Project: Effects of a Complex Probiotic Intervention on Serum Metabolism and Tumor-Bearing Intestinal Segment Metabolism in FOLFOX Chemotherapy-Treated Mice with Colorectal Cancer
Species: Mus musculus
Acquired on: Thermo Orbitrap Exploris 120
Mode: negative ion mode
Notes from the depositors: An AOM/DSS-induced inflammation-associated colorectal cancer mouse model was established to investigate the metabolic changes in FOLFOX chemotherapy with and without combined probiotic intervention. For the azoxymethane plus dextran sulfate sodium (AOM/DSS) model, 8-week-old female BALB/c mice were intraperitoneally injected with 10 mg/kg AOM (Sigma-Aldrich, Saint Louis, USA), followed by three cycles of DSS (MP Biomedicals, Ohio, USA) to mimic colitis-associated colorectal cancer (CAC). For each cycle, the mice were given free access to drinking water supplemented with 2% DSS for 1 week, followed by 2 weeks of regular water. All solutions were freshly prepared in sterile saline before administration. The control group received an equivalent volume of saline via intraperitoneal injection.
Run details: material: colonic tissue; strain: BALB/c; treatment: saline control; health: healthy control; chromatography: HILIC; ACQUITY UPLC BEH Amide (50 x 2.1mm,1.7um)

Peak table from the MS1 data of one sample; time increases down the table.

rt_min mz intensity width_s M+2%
1.77 360.158 2.8e5 5 -
1.77 434.237 2.4e5 6 -
1.77 389.289 2.2e5 20 -
1.77 161.035 1.7e5 22 -
1.77 267.232 1.4e5 25 -
1.78 527.309 1.4e6 5 19
1.78 229.155 8.3e5 6 -
1.78 909.544 7.2e5 4 -
1.78 655.355 6.8e5 5 -
1.78 949.599 5.9e5 4 -
1.78 947.583 4.3e5 4 -
1.78 347.108 3.9e5 10 -
1.78 135.980 3.0e5 31 -
1.78 987.580 3.0e5 3 -
1.78 484.281 2.9e5 5 -
1.78 103.069 2.7e5 3 -
1.78 104.627 2.2e5 3 -
1.78 675.336 2.0e5 3 -
1.78 364.123 2.0e5 9 -
1.78 277.216 1.9e5 29 -
1.78 209.045 1.8e5 12 -
1.80 939.617 5.3e5 4 -
1.80 536.334 5.3e5 5 -
1.80 102.845 4.7e5 4 -
1.80 115.575 3.9e5 4 -
1.80 84.009 2.9e5 38 -
1.80 102.957 2.1e5 3 -
1.80 72.703 2.1e5 5 -
1.80 638.328 2.0e5 5 -
1.80 350.107 2.0e5 8 -
1.80 80.600 1.9e5 3 -
1.80 332.266 1.8e5 34 -
1.80 179.032 1.8e5 18 -
1.81 913.603 1.6e6 4 -
1.81 473.115 1.4e6 11 -
1.81 653.339 1.4e6 5 -
1.81 640.343 7.9e5 5 -
1.81 652.307 6.7e5 5 -
1.81 562.221 6.5e5 4 -
1.81 98.395 5.8e5 3 -
1.81 673.320 3.8e5 3 -
1.81 98.506 3.0e5 3 -
1.81 201.112 2.6e5 4 -
1.81 392.118 2.2e5 5 -
1.81 961.565 2.2e5 3 -
1.81 963.561 2.2e5 3 -
1.82 923.585 1.8e6 3 -
1.82 180.999 1.3e6 3 -
1.82 293.174 1.2e6 15 -
1.82 524.332 1.0e6 5 -
1.82 881.515 9.1e5 3 -
1.82 99.955 8.9e5 3 -
1.82 225.016 6.6e5 16 -
1.82 190.017 5.3e5 3 -
1.82 626.293 4.6e5 5 -
1.82 777.381 4.0e5 3 -
1.82 247.111 3.4e5 3 -
1.82 714.353 3.1e5 3 -
1.82 855.498 2.1e5 4 -
1.82 937.543 2.0e5 3 -
1.82 521.297 1.7e5 3 -
1.82 513.292 1.6e5 5 -
1.82 578.341 1.6e5 3 -
1.82 254.005 1.4e5 3 -
1.83 536.206 7.8e5 5 -
1.83 109.071 6.1e5 3 -
1.83 155.020 4.6e5 35 -
1.83 921.568 4.3e5 5 -
1.83 723.380 3.4e5 5 -
1.83 951.571 3.4e5 3 -
1.83 523.276 2.5e5 3 -
1.83 599.328 2.2e5 3 -
1.83 551.084 1.9e5 5 -
1.83 303.220 1.4e5 4 -
1.84 627.324 1.7e6 4 -
1.84 97.064 1.6e6 3 -
1.84 834.525 1.5e6 5 -
1.84 810.525 1.5e6 5 -
1.84 602.329 1.2e6 4 -
1.84 887.589 1.2e6 3 -
1.84 666.314 8.2e5 3 -
1.84 838.556 5.2e5 5 -
1.84 74.024 2.9e5 8 -
1.84 269.247 2.3e5 46 -
1.84 211.013 1.9e5 4 -
1.84 183.006 1.6e5 3 -
1.84 109.322 1.6e5 3 -
1.85 518.284 1.8e6 5 -
1.85 510.318 8.9e5 5 -
1.85 97.176 7.3e5 3 -
1.85 488.089 7.0e5 10 -
1.85 600.313 6.1e5 3 -
1.85 695.343 4.2e5 3 -
1.85 119.034 3.4e5 5 -
1.85 268.030 3.2e5 4 -
1.85 115.998 3.1e5 9 -
1.85 255.046 2.8e5 13 -
1.85 169.061 2.7e5 9 -
1.85 243.001 2.6e5 19 -
1.85 241.216 2.4e5 36 -
